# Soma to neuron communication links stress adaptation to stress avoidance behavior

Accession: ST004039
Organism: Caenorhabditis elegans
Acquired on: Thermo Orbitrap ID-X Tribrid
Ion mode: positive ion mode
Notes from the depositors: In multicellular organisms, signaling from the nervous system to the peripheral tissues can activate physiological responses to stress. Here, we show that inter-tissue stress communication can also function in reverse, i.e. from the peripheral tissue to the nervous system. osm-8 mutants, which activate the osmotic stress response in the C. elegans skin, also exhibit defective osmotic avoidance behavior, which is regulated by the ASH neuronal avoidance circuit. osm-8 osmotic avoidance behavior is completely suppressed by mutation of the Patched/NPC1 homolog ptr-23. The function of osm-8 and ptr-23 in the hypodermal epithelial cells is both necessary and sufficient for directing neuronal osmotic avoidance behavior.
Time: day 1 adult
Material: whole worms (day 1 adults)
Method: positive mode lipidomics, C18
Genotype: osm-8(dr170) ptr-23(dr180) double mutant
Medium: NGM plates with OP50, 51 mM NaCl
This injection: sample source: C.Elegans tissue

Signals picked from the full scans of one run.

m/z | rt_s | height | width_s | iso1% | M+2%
458.384 | 223 | 1.6e5 | 38 | - | -
724.410 | 224 | 1.9e6 | 8 | 42 | -
680.347 | 224 | 1.7e6 | 6 | 36 | -
517.384 | 224 | 1.3e6 | 9 | 33 | -
738.426 | 224 | 9.1e5 | 6 | 42 | -
399.310 | 224 | 9.1e5 | 6 | 22 | -
890.516 | 224 | 9.0e5 | 30 | - | -
351.289 | 224 | 8.0e5 | 15 | 22 | -
659.287 | 224 | 6.7e5 | 8 | 53 | -
312.290 | 224 | 6.7e5 | 8 | - | -
695.358 | 224 | 6.7e5 | 8 | 37 | -
502.374 | 224 | 6.5e5 | 9 | - | -
866.517 | 224 | 6.0e5 | 35 | - | -
315.232 | 224 | 5.4e5 | 6 | - | -
546.436 | 224 | 5.1e5 | 8 | - | -
772.475 | 224 | 3.8e5 | 9 | - | -
872.505 | 224 | 3.2e5 | 35 | - | -
716.356 | 224 | 2.7e5 | 6 | - | -
948.544 | 224 | 2.1e5 | 30 | - | -
588.043 | 224 | 2.0e5 | 11 | 78 | -
379.321 | 224 | 1.7e5 | 123 | - | -
251.237 | 226 | 1.1e6 | 12 | 17 | -
622.409 | 226 | 5.7e5 | 8 | - | -
466.329 | 226 | 4.7e5 | 6 | - | -
396.347 | 226 | 3.9e5 | 14 | - | -
353.305 | 226 | 3.8e5 | 18 | - | -
636.425 | 226 | 3.4e5 | 15 | - | -
756.481 | 226 | 2.8e5 | 20 | - | -
408.368 | 226 | 2.7e5 | 32 | - | -
428.337 | 226 | 2.7e5 | 11 | - | -
827.526 | 226 | 2.7e5 | 32 | - | -
391.342 | 226 | 2.3e5 | 17 | - | -
368.316 | 226 | 2.0e5 | 11 | - | -
856.511 | 226 | 1.8e5 | 21 | - | -
1448.925 | 227 | 1.4e6 | 14 | 86 | 43
283.263 | 227 | 1.3e6 | 8 | - | -
558.353 | 227 | 1.1e6 | 8 | - | -
315.253 | 227 | 8.8e5 | 6 | - | -
320.258 | 227 | 6.3e5 | 6 | - | -
736.475 | 227 | 6.0e5 | 8 | 47 | 30
